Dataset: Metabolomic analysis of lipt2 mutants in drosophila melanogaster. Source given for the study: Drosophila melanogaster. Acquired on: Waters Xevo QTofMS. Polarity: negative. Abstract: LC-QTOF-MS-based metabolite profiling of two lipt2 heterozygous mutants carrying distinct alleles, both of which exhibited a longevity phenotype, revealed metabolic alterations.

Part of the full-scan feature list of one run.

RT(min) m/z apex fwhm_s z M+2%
11.34 116.972 8.1e0 8 - -
11.39 187.010 5.1e0 4 - -
11.41 186.115 2.0e0 4 - -
11.43 104.956 3.0e0 6 - -
11.44 155.068 9.1e0 7 - -
11.45 91.004 5.1e0 15 - -
11.46 159.106 6.1e0 6 - -
11.49 60.019 1.2e1 8 - -
11.49 182.988 8.1e0 8 - -
11.49 158.984 7.1e0 5 - -
11.52 157.081 1.0e1 7 - -
11.53 299.002 5.1e0 6 - -
11.58 158.990 9.1e0 14 - -
11.58 105.018 6.7e0 7 - -
11.58 143.977 3.0e0 6 - -
11.59 89.023 1.0e1 21 - -
11.59 128.004 9.1e0 6 - -
11.59 274.140 2.0e0 5 - -
11.64 105.022 1.0e1 5 - -
11.64 99.046 4.1e0 5 - -
11.65 102.955 7.1e0 9 - -
11.65 182.980 5.1e0 9 - -
11.66 101.026 3.0e0 4 - -
11.67 60.017 9.1e0 6 - -
11.69 155.065 1.2e1 11 - -
11.69 125.042 4.1e0 6 - -
11.70 168.988 1.0e1 17 - -
11.70 157.989 7.1e0 12 - -
11.70 187.008 3.0e0 4 - -
11.71 157.086 6.4e0 6 - -
11.72 208.998 5.1e0 8 - -
11.72 61.020 4.1e0 5 - -
11.76 116.977 3.0e0 5 - -
11.76 180.971 3.0e0 5 - -
11.77 397.303 5.1e0 8 - -
11.77 102.958 4.1e0 10 - -
11.78 128.001 1.2e1 6 - -
11.80 143.027 6.5e0 8 - -
11.81 157.087 7.1e0 3 - -
11.81 201.108 4.1e0 3 - -
11.81 101.020 3.0e0 10 - -
11.84 230.148 2.0e0 8 - -
11.85 155.073 7.1e0 9 - -
11.86 169.050 4.1e0 7 - -
11.87 223.020 1.0e1 4 - -
11.87 109.070 3.0e0 6 - -
11.87 139.113 2.0e0 6 - -
11.88 105.021 8.1e0 5 - -
11.90 61.017 3.0e0 21 - -
11.92 91.004 8.1e0 6 - -
11.92 99.054 3.0e0 5 - -
11.92 60.180 3.0e0 6 - -
11.93 155.068 9.1e0 6 - -
11.94 182.987 6.1e0 6 - -
11.94 116.968 4.1e0 6 - -
11.94 111.082 4.1e0 6 - -
11.95 60.017 1.3e1 11 - -
11.95 103.042 4.1e0 5 - -
11.95 70.944 4.1e0 8 - -
11.98 188.971 8.1e0 4 - -
11.99 208.997 6.1e0 5 - -
12.00 142.187 3.9e0 10 - -
12.01 184.098 6.1e0 6 - -
12.02 128.963 1.2e1 7 - -
12.02 154.997 3.0e0 3 - -
12.02 104.950 2.0e0 9 - -
12.05 116.969 6.1e0 4 - -
12.06 223.025 6.1e0 8 - -
12.07 61.017 3.0e0 21 - -
12.11 274.164 6.6e0 9 - -
12.14 168.983 7.1e0 6 - -
12.14 101.026 3.0e0 9 - -
12.14 241.145 3.0e0 6 - -
12.14 157.121 2.0e0 6 - -
12.16 128.959 1.4e1 7 - -
12.16 70.944 3.0e0 4 - -
12.18 184.092 6.1e0 6 - -
12.18 143.370 2.0e0 6 - -
12.20 101.019 3.0e0 6 - -
12.21 100.932 6.1e0 6 - -
12.21 114.052 3.0e0 7 - -
12.22 128.005 8.9e0 3 - -
12.22 91.002 6.1e0 5 - -
12.22 135.045 3.0e0 6 - -
12.25 100.040 2.0e0 8 - -
12.26 202.987 1.4e1 3 - -
12.26 60.015 8.1e0 6 - -
12.26 116.973 8.1e0 10 - -
12.26 199.135 2.0e0 8 - -
12.28 102.956 1.4e1 6 - -
12.29 445.170 7.1e0 3 - -
12.30 128.002 8.1e0 5 - -
12.30 224.128 5.1e0 9 - -
12.32 60.018 1.1e1 6 - -
12.32 155.071 1.1e1 8 - -
12.32 184.103 5.8e0 7 - -
12.32 156.098 5.1e0 17 - -
12.32 161.080 2.0e0 6 - -
12.33 99.010 4.1e0 6 - -
12.35 129.014 4.1e0 6 - -
12.35 275.161 2.0e0 6 - -
12.37 201.018 5.1e0 6 - -
12.37 99.010 4.1e0 6 - -
12.37 142.877 3.0e0 5 - -
12.37 171.063 3.0e0 6 - -
12.39 96.963 5.2e0 8 - -
12.39 61.016 5.1e0 4 - -
12.39 70.948 4.1e0 6 - -
12.40 105.021 7.1e0 6 - -
12.41 143.218 4.1e0 6 - -
12.43 143.024 8.3e0 6 - -
12.44 102.954 7.1e0 8 - -
12.44 111.080 3.0e0 5 - -
12.46 158.989 1.4e1 8 - -
12.46 182.988 7.7e0 4 - -
12.46 59.155 2.0e0 6 - -
12.46 59.223 2.0e0 4 - -
12.48 89.024 1.2e1 19 - -
12.48 179.049 5.1e0 4 - -
12.50 182.993 1.1e1 6 - -
12.51 223.017 7.1e0 8 - -
12.53 242.134 1.1e1 6 - -
12.53 128.008 7.1e0 4 - -
12.53 99.041 3.0e0 5 - -
12.54 143.029 8.3e0 6 - -
12.58 158.989 1.3e1 10 - -
12.58 113.990 2.0e0 6 - -
12.60 209.004 7.1e0 8 - -
12.62 116.972 6.1e0 10 - -
12.62 291.010 2.0e0 4 - -
12.63 128.003 8.6e0 8 - -
12.63 157.994 5.1e0 8 - -
12.63 144.977 3.0e0 5 - -
12.64 104.951 3.0e0 3 - -
12.65 99.049 3.0e0 4 - -
12.65 72.944 3.0e0 4 - -
12.68 111.023 3.0e0 7 - -
12.69 228.158 8.1e0 4 - -
12.70 128.964 1.2e1 4 - -
12.71 155.071 1.0e1 6 - -
12.72 288.179 1.4e1 6 - -
12.74 130.947 6.1e0 9 - -
12.75 60.017 1.2e1 12 - -
12.75 223.021 1.1e1 17 - -
12.75 89.028 1.0e1 8 - -
12.75 120.035 6.1e0 8 - -
12.76 70.948 3.0e0 4 - -
12.77 99.011 4.1e0 5 - -
12.77 99.043 3.0e0 6 - -
12.77 146.976 2.0e0 6 - -
12.78 157.091 7.1e0 15 - -
12.81 72.945 4.6e0 6 - -
12.82 125.043 4.1e0 6 - -
12.83 70.945 3.0e0 6 - -
12.84 157.996 7.1e0 4 - -
12.84 96.963 4.1e0 8 - -
12.84 239.082 3.0e0 6 - -
12.86 145.054 3.0e0 6 - -
12.88 129.087 3.0e0 8 - -
12.91 155.070 1.0e1 8 - -
12.92 101.022 5.1e0 4 - -
12.92 170.078 5.1e0 5 - -
12.93 128.007 1.3e1 4 - -
12.93 202.986 1.2e1 4 - -
12.93 99.047 4.1e0 7 - -
12.95 102.956 7.1e0 15 - -
12.95 87.043 6.8e0 4 - -
12.97 476.210 1.0e1 4 - -
12.98 341.118 1.4e1 6 - -
12.98 125.050 6.1e0 8 - -
13.03 157.996 6.9e0 6 - -
13.03 168.991 5.1e0 7 - -
13.03 104.958 2.0e0 3 - -
13.04 100.938 6.1e0 5 - -
13.05 60.019 1.2e1 10 - -
13.06 103.042 7.1e0 6 - -
13.07 157.091 6.1e0 6 - -
13.09 158.990 1.2e1 7 - -
13.10 228.170 4.1e0 8 - -
13.11 128.001 8.1e0 7 - -
13.13 209.001 6.1e0 4 - -
13.16 100.931 5.1e0 6 - -
13.16 212.982 2.5e0 4 - -
13.19 91.003 7.1e0 8 - -
13.19 225.166 6.1e0 5 - -
13.23 89.024 1.5e1 13 - -
13.23 377.199 5.1e0 5 - -
13.23 105.017 5.1e0 10 - -
13.23 242.142 2.0e0 6 - -
13.24 101.025 3.0e0 4 - -
13.25 187.131 5.1e0 4 - -
13.26 226.142 1.3e1 6 - -
13.27 211.133 1.3e1 4 - -
13.27 129.086 4.1e0 9 - -
13.27 92.924 3.0e0 7 - -
13.27 109.036 2.0e0 9 - -
13.29 223.019 1.1e1 5 - -
13.29 102.954 9.1e0 7 - -
13.30 320.905 1.2e1 4 - -
13.30 120.038 5.1e0 6 - -
13.31 318.900 1.2e1 5 - -
13.34 87.045 6.1e0 9 - -
13.36 102.959 8.1e0 13 - -
13.36 202.986 8.1e0 11 - -
13.39 143.022 1.0e1 8 - -
13.40 229.139 5.1e0 6 - -
13.41 155.071 1.1e1 6 - -
13.41 255.238 3.0e0 8 - -
13.42 158.989 6.3e0 5 - -
13.42 129.050 4.1e0 6 - -
13.45 305.021 4.1e0 5 - -
13.45 299.234 3.0e0 4 - -
13.47 99.005 5.1e0 12 - -
13.49 223.019 7.1e0 3 - -
13.49 244.169 6.1e0 4 - -
13.51 157.085 1.0e1 4 - -
13.51 104.951 3.0e0 6 - -
13.53 89.025 1.2e1 8 - -
13.54 91.004 7.1e0 4 - -
13.54 141.232 4.1e0 3 - -
13.54 114.053 3.0e0 8 - -
13.56 657.254 7.1e0 6 - -
13.56 99.043 3.9e0 11 - -
13.59 298.167 6.1e0 3 - -
13.60 60.018 1.4e1 4 - -
13.60 61.019 3.0e0 8 - -
13.62 129.087 4.1e0 8 - -
13.65 157.087 1.0e1 6 - -
13.65 313.213 7.1e0 6 - -
13.65 73.031 2.0e0 5 - -
13.66 116.971 5.1e0 3 - -
13.66 99.042 2.0e0 6 - -
13.67 61.019 3.0e0 8 - -
13.68 158.993 1.4e1 4 - -
13.69 155.069 7.1e0 6 - -
13.69 224.976 2.0e0 5 - -
13.72 105.018 7.1e0 9 - -
13.72 142.250 2.0e0 5 - -
13.72 135.039 2.0e0 8 - -
13.74 130.946 1.4e1 3 - -
13.75 60.019 1.4e1 6 - -
13.75 100.936 1.0e1 6 - -
13.77 775.279 1.3e1 10 - -
13.79 208.138 4.5e0 5 - -
13.79 148.062 4.1e0 8 - -
13.79 811.251 2.0e0 8 - -
13.80 125.045 7.1e0 11 - -
13.81 121.032 7.1e0 8 - -
13.81 99.047 6.1e0 6 - -
13.81 718.277 4.1e0 3 - -
13.81 703.266 4.1e0 7 - -
13.81 70.945 4.1e0 7 - -
13.82 60.164 3.0e0 6 - -
13.83 275.087 9.1e0 4 - -
13.83 248.958 4.6e0 7 - -
13.84 91.003 8.1e0 7 - -
13.86 168.987 5.1e0 5 - -
13.87 87.044 7.1e0 8 - -
13.89 91.010 8.1e0 8 - -
13.90 129.087 3.0e0 6 - -
13.93 298.042 5.1e0 4 - -
13.94 179.055 5.1e0 3 - -
13.95 313.216 4.6e0 6 - -
13.95 331.248 4.0e0 5 - -
13.96 143.023 1.0e1 4 - -
13.96 128.001 7.1e0 5 - -
13.96 158.986 6.1e0 12 - -
13.97 287.206 6.1e0 8 - -
13.98 286.162 1.0e1 4 - -
13.98 194.989 4.1e0 8 - -
13.98 115.070 3.0e0 6 - -
14.00 143.103 1.3e1 5 - -
14.00 344.237 6.1e0 5 - -
14.00 448.270 2.0e0 8 - -
14.01 104.958 5.1e0 10 - -
14.01 327.238 5.1e0 4 - -
14.02 228.164 5.1e0 4 - -
14.03 187.134 8.3e0 6 - -
14.03 385.300 7.0e0 6 - -
14.04 99.006 4.1e0 5 - -
14.04 264.136 4.1e0 4 - -
14.04 59.180 2.0e0 6 - -
14.05 161.081 5.0e0 7 - -
14.07 223.027 9.2e0 4 - -
14.07 228.989 7.1e0 6 - -
14.08 201.138 6.1e0 3 - -
14.08 448.270 2.0e0 8 - -
14.09 116.969 5.1e0 12 - -
14.09 105.017 4.1e0 5 - -
14.09 61.018 4.1e0 6 - -
14.09 99.047 3.0e0 4 - -
14.10 262.976 5.1e0 3 - -
14.11 330.240 1.4e1 3 - -
14.11 393.208 6.8e0 3 - -
14.14 91.000 8.1e0 5 - -
14.14 209.003 7.1e0 8 - -
14.15 87.043 7.1e0 4 - -
14.16 131.941 8.1e0 11 - -
14.17 128.955 1.3e1 5 - -
14.19 98.941 4.1e0 6 - -
14.19 104.951 2.0e0 6 - -
14.21 91.004 6.5e0 6 - -
14.21 212.976 6.5e0 5 - -
14.21 954.957 4.1e0 3 - -
14.22 73.029 8.0e0 6 - -
14.26 105.021 9.1e0 13 - -
14.29 398.315 1.3e1 4 - -
14.29 61.987 5.1e0 4 - -
14.30 223.015 1.1e1 6 - -
14.32 683.441 1.4e1 4 - -
14.40 60.016 1.0e1 15 - -
14.40 103.039 8.0e0 5 - -
14.46 387.098 1.5e1 4 - -
14.46 105.024 7.1e0 10 - -
14.47 179.051 1.2e1 9 - -
14.49 113.985 5.2e0 13 - -
14.49 131.069 5.1e0 8 - -
14.50 70.947 9.1e0 17 - -
14.50 257.216 8.1e0 4 - -
14.50 197.009 6.1e0 5 - -
14.51 72.943 7.1e0 8 - -
14.53 520.272 1.4e1 6 - -
14.53 738.525 4.1e0 6 - -
14.56 91.003 1.4e1 10 - -
14.58 155.072 6.1e0 6 - -
14.59 572.285 1.1e1 4 - -
14.59 143.024 9.1e0 6 - -
14.59 157.121 6.1e0 6 - -
14.64 240.202 7.0e0 4 - -
14.65 525.322 4.9e0 5 - -
14.66 571.348 1.5e1 5 - -
14.66 60.018 1.4e1 6 - -
14.66 595.306 6.1e0 5 - -
14.67 440.363 1.4e1 3 - -
14.70 505.363 1.3e1 4 - -
14.72 897.476 7.1e0 5 - -
14.73 99.005 5.1e0 4 - -
14.74 128.004 7.6e0 5 - -
14.74 171.140 6.5e0 6 - -
14.75 157.087 1.3e1 7 - -
14.75 657.482 1.3e1 5 - -
14.75 142.020 1.1e1 8 - -
14.75 495.298 9.3e0 6 - -
14.75 341.107 6.1e0 7 - -
14.75 126.937 6.1e0 10 - -
14.78 591.277 1.3e1 6 - -
14.79 105.015 6.1e0 5 - -
14.85 68.997 6.1e0 9 - -
14.86 232.873 6.4e0 6 - -
14.87 135.906 6.1e0 7 - -
14.88 61.990 7.1e0 7 - -
14.89 393.291 8.2e0 6 - -
14.89 395.280 7.1e0 6 - -
14.93 168.992 9.1e0 10 - -
14.95 110.983 1.2e1 6 - -
14.95 105.020 6.1e0 9 - -
14.96 667.415 9.1e0 8 - -
14.98 834.478 1.2e1 8 - -
14.98 406.315 1.2e1 5 - -
14.98 341.109 1.0e1 8 - -
14.99 307.225 1.1e1 4 - -
14.99 60.020 4.1e0 4 - -
15.00 128.008 8.2e0 5 - -
15.01 408.276 5.1e0 6 - -
15.03 491.356 7.1e0 7 - -
15.03 212.906 6.1e0 6 - -
15.05 925.513 1.2e1 4 - -
15.05 253.224 6.1e0 8 - -
15.06 453.395 1.5e1 4 - -
15.06 135.894 1.1e1 4 - -
15.06 116.925 6.2e0 6 - -
15.07 280.238 1.4e1 8 - -
15.07 60.017 7.0e0 7 - -
15.07 111.024 6.1e0 6 - -
15.08 229.873 5.1e0 9 - -
15.10 480.364 1.4e1 3 - -
15.13 307.217 7.3e0 5 - -
15.14 182.990 1.2e1 9 - -
15.15 807.535 1.4e1 4 - -
15.17 99.008 1.4e1 4 - -
15.17 341.107 1.3e1 6 - -
15.17 587.278 9.2e0 4 - -
15.17 75.008 6.1e0 8 - -
15.19 126.935 8.1e0 6 - -
15.19 307.237 7.1e0 5 - -
15.19 114.994 3.3e0 4 - -
15.19 131.343 3.0e0 6 - -
15.20 180.976 1.4e1 7 - -
15.20 91.006 1.4e1 4 - -
15.20 157.130 9.1e0 6 - -
15.21 166.996 6.1e0 6 - -
15.22 282.263 9.1e0 4 - -
15.22 97.010 7.1e0 5 - -
15.23 200.176 8.1e0 8 - -
15.23 269.251 7.1e0 6 - -
15.23 68.998 5.2e0 6 - -
15.23 84.994 5.1e0 7 - -
15.24 200.170 1.0e1 6 - -
15.24 111.029 6.1e0 4 - -
15.26 128.007 1.3e1 4 - -
